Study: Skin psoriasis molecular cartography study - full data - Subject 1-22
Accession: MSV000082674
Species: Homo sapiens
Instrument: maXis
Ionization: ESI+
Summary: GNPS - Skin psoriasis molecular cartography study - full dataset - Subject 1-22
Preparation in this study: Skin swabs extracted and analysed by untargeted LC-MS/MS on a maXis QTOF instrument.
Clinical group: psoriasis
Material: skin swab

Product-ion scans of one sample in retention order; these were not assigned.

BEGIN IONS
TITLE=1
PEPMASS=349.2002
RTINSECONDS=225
99.0411 12
99.0734 13
107.0516 25
109.1085 12
173.0597 19
189.1083 11
215.0479 19
267.1584 11
313.1765 30
349.1955 100
END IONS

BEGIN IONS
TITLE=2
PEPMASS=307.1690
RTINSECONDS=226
107.0499 80
121.0701 39
131.0479 100
132.0522 34
159.0815 32
173.0983 64
187.1092 38
205.1223 32
263.0905 33
305.2194 33
END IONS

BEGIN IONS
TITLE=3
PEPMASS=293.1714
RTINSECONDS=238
131.0898 11
159.0840 14
183.0979 14
207.1390 13
209.1117 22
273.1530 14
277.2140 12
284.1379 11
291.1627 11
293.1725 100
END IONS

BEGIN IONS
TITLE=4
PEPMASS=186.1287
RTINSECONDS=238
75.0256 9
93.0371 20
115.0623 12
125.0776 9
127.0931 19
145.1038 11
162.1045 10
163.1145 100
169.0950 8
181.1230 13
END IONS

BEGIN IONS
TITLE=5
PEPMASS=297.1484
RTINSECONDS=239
112.0872 34
123.0814 26
181.0811 29
199.1065 30
223.0798 24
237.0867 26
239.1114 28
259.1663 33
279.1318 58
297.1443 100
END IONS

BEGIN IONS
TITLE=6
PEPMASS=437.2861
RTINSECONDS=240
111.0834 5
137.0646 6
160.1127 6
223.0955 5
283.0170 5
377.2194 5
400.2410 5
419.2696 9
435.2564 17
437.2880 100
END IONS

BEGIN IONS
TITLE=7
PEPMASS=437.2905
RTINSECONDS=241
111.0471 12
124.0405 9
167.0734 17
209.0901 8
295.1797 9
377.2283 10
403.2713 9
420.1985 8
435.2377 45
437.2856 100
END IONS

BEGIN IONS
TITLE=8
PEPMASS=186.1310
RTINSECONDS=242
99.0639 5
121.0996 6
127.0955 5
135.0888 4
145.1069 11
162.0938 5
163.1141 100
164.1165 4
181.1235 31
186.1290 68
END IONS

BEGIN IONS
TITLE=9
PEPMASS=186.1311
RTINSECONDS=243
107.0510 8
109.0982 7
121.0707 9
127.0915 7
128.1044 7
145.1034 31
161.0966 8
163.1143 100
181.1293 26
186.1326 96
END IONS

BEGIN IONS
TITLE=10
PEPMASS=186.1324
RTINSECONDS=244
89.0400 5
95.0163 5
121.1004 5
123.1149 6
127.0987 6
145.1055 12
163.1137 100
181.1274 48
182.1291 13
186.1302 86
END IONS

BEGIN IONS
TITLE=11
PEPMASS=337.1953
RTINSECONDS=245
99.0414 9
129.0544 11
161.0278 12
179.0359 12
194.9808 9
301.2109 15
319.0692 11
335.1844 26
335.2138 23
337.1971 100
END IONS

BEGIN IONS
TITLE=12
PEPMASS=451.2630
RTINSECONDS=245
83.0486 26
243.0979 23
245.1371 26
249.1082 22
249.1418 26
251.1223 38
252.1281 25
335.1881 34
375.2182 31
449.2480 100
END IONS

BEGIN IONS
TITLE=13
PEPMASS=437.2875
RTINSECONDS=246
285.0795 4
316.9255 5
326.0379 5
335.2159 5
403.1550 5
404.2167 5
409.9348 5
435.2257 9
435.2727 19
437.2869 100
END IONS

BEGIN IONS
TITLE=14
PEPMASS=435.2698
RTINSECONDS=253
95.0486 6
113.0614 6
137.0603 5
231.1237 12
261.1165 5
377.2304 7
401.2233 7
433.2153 7
433.2548 15
435.2723 100
END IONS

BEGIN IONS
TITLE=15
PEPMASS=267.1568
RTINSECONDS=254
105.0676 9
139.1129 10
145.0468 11
181.1197 10
183.0716 11
183.0938 12
185.0502 10
207.1291 14
210.1308 12
267.1537 100
END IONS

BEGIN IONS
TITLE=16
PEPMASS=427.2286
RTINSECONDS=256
107.0862 8
183.1203 10
211.0985 11
267.1183 12
389.2430 8
393.2612 8
410.2240 8
425.2392 9
425.2875 9
427.2282 100
END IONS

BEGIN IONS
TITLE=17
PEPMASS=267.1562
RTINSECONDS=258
95.0878 9
103.0460 8
139.1092 10
165.0486 3
209.1181 7
213.1244 7
251.1606 5
260.8014 2
267.1523 100
END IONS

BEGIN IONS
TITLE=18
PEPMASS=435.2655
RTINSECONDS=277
75.0473 4
125.0912 5
210.0794 4
249.1418 5
292.2096 4
321.1782 4
335.1848 4
433.2136 12
433.2550 22
435.2715 100
END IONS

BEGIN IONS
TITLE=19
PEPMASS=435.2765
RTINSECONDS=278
119.0789 19
137.0574 21
175.1172 21
229.1307 21
265.1358 26
273.1819 19
303.1576 20
367.2135 20
403.2285 24
433.2554 100
END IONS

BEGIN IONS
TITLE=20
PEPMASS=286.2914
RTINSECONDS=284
113.0616 6
160.0776 5
183.1728 9
199.1453 4
201.1569 3
240.2313 100
241.2345 9
245.0747 5
277.0486 4
286.2922 31
END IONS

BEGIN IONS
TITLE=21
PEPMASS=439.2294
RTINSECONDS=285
95.0806 16
123.0384 12
127.0795 11
195.0948 13
305.2127 12
323.1794 12
359.2135 12
424.2434 16
437.2527 13
439.2279 100
END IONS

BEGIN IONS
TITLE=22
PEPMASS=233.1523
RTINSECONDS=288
177.1170 3
191.1399 9
207.0434 9
233.1498 100
END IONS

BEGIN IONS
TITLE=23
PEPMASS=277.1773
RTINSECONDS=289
95.0872 13
106.0742 19
141.1066 14
177.0914 13
224.1319 13
233.1216 15
238.1027 14
245.1164 16
259.1753 13
277.1762 100
END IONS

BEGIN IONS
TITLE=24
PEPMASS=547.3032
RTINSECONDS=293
145.1000 44
189.1177 52
221.0866 59
227.1249 74
341.2072 46
387.2025 63
461.2656 46
529.3003 47
545.2934 100
545.3488 70
END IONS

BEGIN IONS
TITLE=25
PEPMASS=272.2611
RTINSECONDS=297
102.0277 12
158.0856 11
162.0683 11
191.1852 11
197.1430 10
213.1889 13
216.0369 11
237.1854 27
254.2482 100
255.2492 12
END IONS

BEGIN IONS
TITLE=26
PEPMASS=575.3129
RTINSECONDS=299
213.1113 51
223.1309 26
227.1313 78
369.1912 30
387.1980 100
415.2252 39
539.2769 67
540.2782 36
557.2957 61
575.3195 55
END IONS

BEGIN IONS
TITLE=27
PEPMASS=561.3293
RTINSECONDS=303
227.1327 44
355.2113 68
369.2318 58
373.2266 58
387.2381 57
388.2410 34
401.2139 71
402.2221 34
525.3149 40
543.3153 100
END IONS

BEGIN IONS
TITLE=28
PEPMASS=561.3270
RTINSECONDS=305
171.1009 73
189.1120 64
227.1264 100
245.1356 77
373.2227 91
387.2365 81
401.2166 97
415.2320 67
543.3257 94
561.3203 77
END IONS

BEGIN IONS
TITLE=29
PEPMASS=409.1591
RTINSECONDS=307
161.0319 13
161.0990 13
181.0480 15
183.1239 13
184.0770 15
282.0434 15
393.3026 15
407.2016 22
407.2458 17
409.1629 100
END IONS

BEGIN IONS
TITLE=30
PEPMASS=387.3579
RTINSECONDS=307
113.0600 17
119.0504 22
149.1304 11
191.1045 8
249.1118 12
267.1198 23
268.1210 9
268.2619 100
269.2627 39
387.3579 87
END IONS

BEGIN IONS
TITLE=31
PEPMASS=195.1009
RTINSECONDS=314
136.0468 25
167.0708 100
168.0721 21
195.0990 94
END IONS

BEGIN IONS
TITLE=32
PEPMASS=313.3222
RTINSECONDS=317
85.0666 19
177.1621 15
207.1736 13
268.2634 78
269.2686 30
271.1638 14
278.2184 25
279.2376 15
311.2532 16
313.3245 100
END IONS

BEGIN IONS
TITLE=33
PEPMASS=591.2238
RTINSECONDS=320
137.0596 78
157.0691 30
189.0903 48
203.1063 48
209.1584 29
247.0632 100
327.1565 58
328.1632 31
589.3345 37
591.2173 30
END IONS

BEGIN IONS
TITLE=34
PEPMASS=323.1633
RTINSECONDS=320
122.0639 12
161.1395 13
165.0867 14
166.0391 10
176.0833 31
177.0912 23
193.1048 10
239.0700 11
243.1045 10
323.1669 100
END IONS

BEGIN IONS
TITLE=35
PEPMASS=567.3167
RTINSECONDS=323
93.0708 18
165.0904 21
213.1092 18
225.0746 19
245.1569 16
249.1875 20
302.2113 14
565.2927 26
565.3726 16
567.3218 100
END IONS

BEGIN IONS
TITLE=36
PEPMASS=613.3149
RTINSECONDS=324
107.0855 16
211.0955 18
299.1526 15
379.2025 36
427.2265 15
509.2346 26
597.3324 22
611.2750 13
611.3610 26
613.3235 100
END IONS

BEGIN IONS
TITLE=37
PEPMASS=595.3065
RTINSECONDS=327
95.0865 5
107.0878 5
337.2632 5
375.2584 5
407.2036 7
408.2437 6
437.2171 5
461.0621 5
593.3351 7
595.3115 100
END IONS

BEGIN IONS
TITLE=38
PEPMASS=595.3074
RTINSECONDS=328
98.9826 5
211.0858 6
249.1448 5
262.1407 6
275.1693 6
375.1941 5
407.2101 10
437.2104 5
593.3266 12
595.3094 100
END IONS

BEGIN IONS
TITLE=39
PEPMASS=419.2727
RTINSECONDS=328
137.1348 21
149.0292 14
149.1308 13
240.0523 11
247.1603 12
325.2493 11
366.2460 13
377.1614 12
417.2565 23
419.2744 100
END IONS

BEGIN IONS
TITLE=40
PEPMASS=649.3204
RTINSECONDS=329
227.1247 22
256.1694 12
293.1411 12
307.1469 13
351.2117 12
423.1923 14
437.2070 13
647.3326 26
647.3724 18
649.3177 100
END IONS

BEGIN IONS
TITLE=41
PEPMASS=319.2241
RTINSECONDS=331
141.1400 15
176.0191 11
179.0527 11
197.1245 17
257.0652 18
264.2408 12
269.1387 13
271.0891 15
317.2140 11
319.2221 100
END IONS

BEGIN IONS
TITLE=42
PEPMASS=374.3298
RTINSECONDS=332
109.0271 11
111.0817 10
119.0478 15
181.1127 11
183.0981 11
230.1419 11
237.1122 33
255.2314 61
256.2321 13
374.3248 100
END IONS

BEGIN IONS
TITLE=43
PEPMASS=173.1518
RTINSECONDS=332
103.0771 38
111.9427 13
117.0950 17
156.0261 22
173.1548 100
END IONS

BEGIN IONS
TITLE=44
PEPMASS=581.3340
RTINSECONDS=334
196.0989 7
235.1240 7
293.1716 7
293.2149 7
372.2448 7
375.2145 7
409.2252 10
547.3719 12
579.3329 8
581.3298 100
END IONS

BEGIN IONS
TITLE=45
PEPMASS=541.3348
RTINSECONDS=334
109.1011 37
207.1350 42
227.1301 43
239.1237 33
354.2319 30
369.2241 100
371.2035 33
399.2261 50
489.3509 37
523.3192 37
END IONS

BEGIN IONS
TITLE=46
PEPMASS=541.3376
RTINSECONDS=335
151.0791 20
209.1154 19
227.1263 36
353.2368 50
369.2287 34
399.2349 100
400.2300 24
523.3210 29
524.3323 25
541.3358 47
END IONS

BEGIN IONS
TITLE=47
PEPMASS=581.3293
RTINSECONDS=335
227.1281 5
337.2675 6
393.2262 10
399.2422 7
409.2141 8
419.2494 5
421.2123 7
579.3126 7
579.3503 9
581.3293 100
END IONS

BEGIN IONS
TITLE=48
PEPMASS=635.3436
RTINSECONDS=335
227.1272 23
249.1110 16
283.0984 9
301.1023 9
367.2754 9
447.2410 15
546.3137 9
573.2751 9
633.3523 31
635.3451 100
END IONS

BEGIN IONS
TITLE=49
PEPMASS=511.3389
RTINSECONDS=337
99.0435 17
169.1223 8
170.0911 7
207.0998 6
221.1613 10
354.2388 8
409.1984 7
493.3065 8
509.1938 7
511.3356 100
END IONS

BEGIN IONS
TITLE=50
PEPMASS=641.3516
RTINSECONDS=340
121.1050 25
227.1269 100
397.2254 40
398.2294 27
415.2343 49
453.2534 31
623.3511 28
624.3452 30
639.3503 36
639.3821 28
END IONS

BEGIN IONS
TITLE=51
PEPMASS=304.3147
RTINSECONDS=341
91.0538 43
92.0575 8
212.2365 100
213.2418 18
END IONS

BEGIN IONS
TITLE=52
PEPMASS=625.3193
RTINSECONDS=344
239.1254 9
245.9378 14
351.9581 9
393.9717 12
437.2148 16
609.3554 14
622.0281 61
623.0351 35
623.3378 15
625.3194 100
END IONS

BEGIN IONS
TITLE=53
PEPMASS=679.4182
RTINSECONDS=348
223.1147 2
411.2893 2
451.2249 3
471.3022 3
488.2790 2
491.3094 12
492.3157 3
677.3495 4
677.4061 4
679.4179 100
END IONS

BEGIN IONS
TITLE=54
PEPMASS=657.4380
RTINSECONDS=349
173.1244 34
178.0943 32
209.1525 26
257.1405 30
259.1655 58
331.2885 29
423.2878 27
641.3780 36
655.3463 26
657.4412 100
END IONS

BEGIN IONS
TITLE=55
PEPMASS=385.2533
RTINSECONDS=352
111.0786 9
165.1195 8
175.1444 9
236.0504 7
245.1801 8
255.0886 7
271.1926 10
327.0742 8
351.2408 7
385.2555 100
END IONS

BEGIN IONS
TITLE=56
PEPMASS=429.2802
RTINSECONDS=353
119.0868 11
169.0471 5
225.1316 6
271.1648 5
277.2164 5
309.2044 7
388.2098 5
411.3036 8
411.3719 6
429.2784 100
END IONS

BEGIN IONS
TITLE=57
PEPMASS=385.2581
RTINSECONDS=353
109.1006 8
129.0504 8
161.1353 7
249.1085 7
263.0814 15
277.1192 9
327.0696 16
345.1552 10
366.1693 8
385.2560 100
END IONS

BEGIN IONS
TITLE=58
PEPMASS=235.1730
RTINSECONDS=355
109.0975 11
177.0881 4
179.1080 15
180.1111 8
189.1597 15
235.1691 100
END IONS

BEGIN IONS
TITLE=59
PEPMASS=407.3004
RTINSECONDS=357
181.0915 15
207.1203 14
227.2021 100
228.1937 17
250.1105 13
301.2445 19
329.1163 15
345.2673 18
346.2685 15
404.8951 14
END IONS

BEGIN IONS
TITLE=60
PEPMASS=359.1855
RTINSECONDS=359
148.9869 100
207.2106 18
234.1155 22
244.1102 28
285.2213 15
301.1042 21
323.1807 16
341.2996 30
357.1996 21
359.1808 96
END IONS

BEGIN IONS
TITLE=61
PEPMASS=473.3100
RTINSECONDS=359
111.0745 4
125.0963 5
187.1095 5
191.1069 5
253.1913 5
281.1443 5
441.2529 5
471.2564 4
471.3440 5
473.3085 100
END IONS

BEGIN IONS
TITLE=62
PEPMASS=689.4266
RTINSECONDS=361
245.1387 48
245.1577 54
257.1572 78
419.2903 73
441.3042 59
483.3193 100
501.3190 52
653.4103 47
672.4117 75
689.4219 80
END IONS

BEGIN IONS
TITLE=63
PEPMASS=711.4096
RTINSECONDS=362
151.1131 13
215.0870 10
278.2014 8
298.1986 9
317.2072 8
359.1710 10
533.3389 8
708.4763 10
709.4036 16
711.4138 100
END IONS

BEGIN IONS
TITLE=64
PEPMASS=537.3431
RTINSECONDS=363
83.0845 15
121.0680 11
125.0972 14
173.1325 15
227.2039 20
271.1764 13
333.1672 12
519.3284 14
535.3443 14
537.3408 100
END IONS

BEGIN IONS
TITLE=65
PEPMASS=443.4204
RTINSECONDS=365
97.0993 11
177.1260 10
225.1082 11
235.1278 12
257.1791 12
287.0971 16
324.3221 100
363.3174 31
364.3102 12
443.4161 67
END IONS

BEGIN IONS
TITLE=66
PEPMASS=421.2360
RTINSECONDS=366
118.0892 7
146.9896 6
184.1512 7
232.0923 6
241.1811 6
244.1787 6
281.1697 7
321.1430 16
419.2835 6
421.2331 100
END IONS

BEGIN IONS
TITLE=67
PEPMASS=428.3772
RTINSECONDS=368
97.1038 12
161.1306 13
173.0958 12
180.1581 11
281.2296 12
298.2601 13
309.2779 100
310.2766 23
394.3293 13
428.3743 77
END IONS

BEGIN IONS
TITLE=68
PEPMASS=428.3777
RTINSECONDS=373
143.1058 6
149.1362 6
175.1134 6
255.1270 6
309.2772 100
310.2851 29
311.2151 7
381.1980 7
412.3048 6
426.2917 7
END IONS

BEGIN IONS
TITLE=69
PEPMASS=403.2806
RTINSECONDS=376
100.0872 14
301.1396 13
302.1439 11
305.2068 11
321.0835 10
342.2896 12
381.2104 10
385.3097 9
401.2314 27
403.2797 100
END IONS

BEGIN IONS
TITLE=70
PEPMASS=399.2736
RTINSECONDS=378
153.1326 9
169.0824 6
223.1447 7
227.1290 5
237.2217 7
282.2864 8
291.1616 10
309.2744 6
379.2834 5
399.2712 100
END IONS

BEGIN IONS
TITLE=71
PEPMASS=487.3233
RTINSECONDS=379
81.0743 4
97.0621 4
125.0932 4
129.0543 4
166.1002 5
173.1305 4
330.2079 4
453.3573 6
485.3192 10
487.3239 100
END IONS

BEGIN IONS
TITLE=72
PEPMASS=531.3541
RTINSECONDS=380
171.1013 9
227.1264 13
245.1389 13
343.2484 18
369.2279 14
371.2453 13
387.2420 15
513.3375 28
529.3448 15
531.3477 100
END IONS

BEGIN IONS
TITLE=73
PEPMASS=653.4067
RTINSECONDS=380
161.1285 6
182.1630 5
184.0729 79
185.0743 6
253.1637 6
465.2960 10
467.3140 7
651.3557 5
651.4078 11
653.4023 100
END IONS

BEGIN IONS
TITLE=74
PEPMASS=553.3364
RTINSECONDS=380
116.0797 14
161.0014 14
180.1029 15
229.2186 14
247.1737 14
249.1452 17
372.2447 14
405.2555 18
551.3500 26
553.3318 100
END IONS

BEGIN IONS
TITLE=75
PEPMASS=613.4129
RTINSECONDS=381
213.1669 29
275.1337 28
425.3190 25
426.3065 23
441.2868 29
577.4203 25
595.3976 62
596.4110 27
611.3805 51
613.4070 100
END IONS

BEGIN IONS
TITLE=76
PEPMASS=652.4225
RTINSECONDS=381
175.1128 17
179.1450 9
184.0753 100
185.0755 9
201.1329 10
401.1652 8
463.2818 9
609.3684 11
649.4061 20
652.4214 45
END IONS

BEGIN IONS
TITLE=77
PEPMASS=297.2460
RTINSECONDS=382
109.1032 16
121.0643 19
123.1157 24
139.1075 28
153.1220 16
183.1348 68
251.2354 43
279.2392 100
280.2464 20
295.2495 16
END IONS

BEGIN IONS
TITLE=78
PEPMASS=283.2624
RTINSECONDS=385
97.1032 95
121.1050 79
149.1286 63
163.0787 63
177.1586 75
185.1541 62
227.1943 74
247.2406 65
265.2125 100
265.2469 81
END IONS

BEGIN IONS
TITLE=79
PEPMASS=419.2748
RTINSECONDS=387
135.1206 19
225.0230 10
229.0659 10
257.1455 10
289.2003 12
304.1950 13
361.2659 11
402.2462 12
417.2434 17
419.2758 100
END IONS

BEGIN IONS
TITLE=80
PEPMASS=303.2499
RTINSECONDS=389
95.0873 31
96.0892 12
109.0985 7
133.1052 7
211.2053 100
212.2145 27
255.1101 8
285.2428 79
286.2448 61
301.1380 19
END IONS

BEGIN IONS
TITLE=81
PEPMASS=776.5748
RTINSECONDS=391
113.1294 11
133.0881 27
177.1150 16
221.1307 12
238.9535 8
269.1368 9
365.9813 8
415.2213 10
694.0058 8
776.5712 100
END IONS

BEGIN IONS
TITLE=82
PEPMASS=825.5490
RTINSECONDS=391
167.1073 5
169.1275 5
192.1159 5
233.0842 5
251.2057 5
410.2083 5
466.3137 6
491.3392 5
821.6074 6
825.5557 100
END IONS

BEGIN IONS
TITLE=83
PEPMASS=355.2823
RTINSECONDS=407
100.0681 9
125.1359 8
127.1483 9
130.0746 8
263.2310 10
314.2927 15
315.3032 8
331.2970 37
349.3135 9
355.2801 100
END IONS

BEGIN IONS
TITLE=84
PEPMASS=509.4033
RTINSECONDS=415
89.0616 46
133.0853 88
175.1180 36
177.1103 100
221.1370 37
255.2322 65
256.2278 35
271.2650 74
315.3069 46
509.4100 74
END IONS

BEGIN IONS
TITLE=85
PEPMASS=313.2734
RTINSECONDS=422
83.0888 6
131.0950 7
167.0769 6
171.0864 6
193.2006 5
254.1390 7
257.2382 4
311.2530 89
311.2935 12
313.2704 100
END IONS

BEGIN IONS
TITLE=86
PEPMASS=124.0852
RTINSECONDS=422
123.0920 9
124.0342 20
124.0870 100
END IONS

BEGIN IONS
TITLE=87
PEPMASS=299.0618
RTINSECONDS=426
101.0619 12
111.0773 16
161.1311 11
229.1966 11
256.2703 14
265.0253 17
281.0591 13
283.0304 14
285.0073 13
299.0645 100
END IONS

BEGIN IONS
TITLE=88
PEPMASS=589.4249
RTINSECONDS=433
283.2683 1
411.3605 11
412.3675 2
429.3723 1
569.4434 1
580.5691 1
586.4833 1
587.3557 1
587.3909 1
589.4293 100
END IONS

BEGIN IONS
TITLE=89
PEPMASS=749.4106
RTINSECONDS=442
125.0707 6
227.1384 8
227.2010 6
359.2224 6
629.4534 22
630.4609 9
648.4796 6
717.5050 7
747.4815 10
749.4077 100
END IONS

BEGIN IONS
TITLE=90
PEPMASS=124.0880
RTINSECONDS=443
101.6864 2
112.6543 4
124.0868 100
END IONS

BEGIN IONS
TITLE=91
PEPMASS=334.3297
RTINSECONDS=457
101.0579 16
107.0708 78
161.0975 15
203.1483 13
291.2267 11
317.2780 14
317.3056 100
318.3087 22
332.3231 17
332.3455 11
END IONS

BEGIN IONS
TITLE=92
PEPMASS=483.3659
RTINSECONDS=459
89.0555 21
99.0410 17
111.0812 19
135.0808 15
177.1608 17
183.2043 14
197.1664 16
425.3463 14
481.3536 71
483.3707 100
END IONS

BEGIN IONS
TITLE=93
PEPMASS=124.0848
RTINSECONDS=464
115.9602 3
124.0872 100
END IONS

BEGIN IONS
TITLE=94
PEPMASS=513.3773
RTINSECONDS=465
167.1041 6
243.0174 5
243.1765 6
381.2851 6
408.3383 5
422.3713 5
437.3339 6
453.2158 5
511.2338 7
513.3732 100
END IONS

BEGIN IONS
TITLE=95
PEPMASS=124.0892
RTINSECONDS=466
123.0910 4
124.0355 17
124.0869 100
END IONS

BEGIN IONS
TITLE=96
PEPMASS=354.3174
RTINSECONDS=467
98.0459 12
109.0976 12
127.0597 17
141.0854 17
218.2128 14
283.2672 15
293.2859 15
313.2834 25
331.3068 100
332.3028 12
END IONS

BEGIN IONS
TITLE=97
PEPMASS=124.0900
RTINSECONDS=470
123.0954 5
124.0382 11
124.0863 100
END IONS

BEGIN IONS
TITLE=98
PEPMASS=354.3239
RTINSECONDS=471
117.0751 11
118.0792 12
245.2202 10
295.2844 17
313.2910 44
314.2878 12
315.3008 10
331.3036 100
332.3019 46
349.3148 15
END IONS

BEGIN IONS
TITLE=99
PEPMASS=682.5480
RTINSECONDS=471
97.0999 17
111.0821 19
133.0872 31
169.1209 17
177.1156 17
409.2304 17
458.3699 26
666.4990 26
679.4449 20
682.5479 100
END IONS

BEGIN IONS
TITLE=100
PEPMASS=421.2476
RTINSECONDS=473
93.0685 4
125.0555 5
133.0849 11
159.1260 6
195.1186 4
196.9958 16
309.1216 23
419.3087 5
419.3845 13
421.2477 100
END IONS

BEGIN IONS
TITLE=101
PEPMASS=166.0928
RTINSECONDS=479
124.0869 100
125.0656 13
137.0968 23
148.0869 17
END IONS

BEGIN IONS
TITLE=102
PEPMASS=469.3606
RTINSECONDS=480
121.0905 18
137.1300 28
193.1187 30
213.1229 24
213.1591 18
275.2029 20
409.3471 25
450.3565 18
467.3644 100
469.3611 40
END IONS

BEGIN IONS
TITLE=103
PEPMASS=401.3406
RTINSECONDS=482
171.1118 6
175.1115 11
185.1295 9
195.1298 8
215.1477 7
239.1854 9
246.1913 6
247.2371 8
383.3265 8
401.3365 100
END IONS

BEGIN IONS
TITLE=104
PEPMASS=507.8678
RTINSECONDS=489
89.0592 61
133.0844 51
177.1147 100
221.1375 28
320.1777 29
373.2184 52
377.2204 38
499.3761 29
503.2937 28
507.8698 28
END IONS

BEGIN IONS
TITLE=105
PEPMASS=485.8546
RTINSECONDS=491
111.1174 92
123.1118 71
175.1112 79
178.1124 100
193.1205 99
195.1480 72
211.1351 93
253.2836 89
478.3415 71
481.2601 79
END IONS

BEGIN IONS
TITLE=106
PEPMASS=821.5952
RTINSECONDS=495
115.0742 6
351.2166 3
413.2647 10
429.2423 21
430.2419 6
431.3153 6
434.3336 4
818.6462 3
819.5554 3
821.5941 100
END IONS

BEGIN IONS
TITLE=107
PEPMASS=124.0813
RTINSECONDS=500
123.0583 2
123.0891 3
124.0380 10
124.0858 100
124.1144 1
END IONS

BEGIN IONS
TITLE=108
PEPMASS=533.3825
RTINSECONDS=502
121.0996 13
125.0677 18
147.0383 14
180.1439 11
299.1040 12
326.8183 13
411.3519 11
473.3831 13
531.3624 31
533.3757 100
END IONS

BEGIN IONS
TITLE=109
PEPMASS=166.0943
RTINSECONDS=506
124.0867 38
125.0691 12
166.0981 100
END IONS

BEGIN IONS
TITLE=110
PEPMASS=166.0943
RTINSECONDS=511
77.0542 3
108.8566 1
124.0850 12
125.0722 4
148.0858 3
151.0074 1
166.0971 100
END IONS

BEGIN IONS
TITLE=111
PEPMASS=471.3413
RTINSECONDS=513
123.0764 12
124.0919 9
151.1169 11
198.1879 10
427.3655 12
431.3836 9
451.3733 10
469.3127 9
469.3889 21
471.3467 100
END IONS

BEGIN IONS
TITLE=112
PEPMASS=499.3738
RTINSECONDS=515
223.0874 9
243.1362 41
244.1364 11
257.1298 9
409.3649 8
441.3012 17
497.2678 8
497.2960 8
497.3769 8
499.3768 100
END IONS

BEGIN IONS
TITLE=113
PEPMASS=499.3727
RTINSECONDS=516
112.0809 6
121.1035 6
157.0866 6
221.1032 5
243.1347 21
244.1394 12
441.2865 8
497.2982 9
497.3652 10
499.3799 100
END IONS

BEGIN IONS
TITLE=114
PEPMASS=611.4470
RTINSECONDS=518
83.0604 3
117.0918 2
164.1545 2
199.0923 4
227.2008 2
244.8827 2
289.1729 2
441.3072 3
442.3063 4
611.4502 100
END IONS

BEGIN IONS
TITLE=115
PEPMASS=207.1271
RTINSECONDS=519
124.0904 17
125.0698 20
146.1033 17
148.0846 7
150.1013 8
163.1030 12
165.1117 100
166.0980 7
167.0896 10
189.1546 17
END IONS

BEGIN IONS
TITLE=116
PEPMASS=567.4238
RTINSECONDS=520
99.0469 6
165.0924 4
233.1712 4
282.2819 6
299.3014 4
371.2351 3
564.4294 5
565.4251 3
565.5687 5
567.4221 100
END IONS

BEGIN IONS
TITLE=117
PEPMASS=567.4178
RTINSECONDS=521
193.1259 4
281.2666 5
281.2932 5
311.3148 3
314.2673 4
552.4993 8
565.3696 4
565.4966 7
565.5580 4
567.4238 100
END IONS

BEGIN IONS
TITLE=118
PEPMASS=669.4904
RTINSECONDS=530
117.0864 3
143.1051 4
161.1332 3
167.0984 3
193.0853 3
413.2554 3
417.2234 2
666.4954 3
667.4892 6
669.4883 100
END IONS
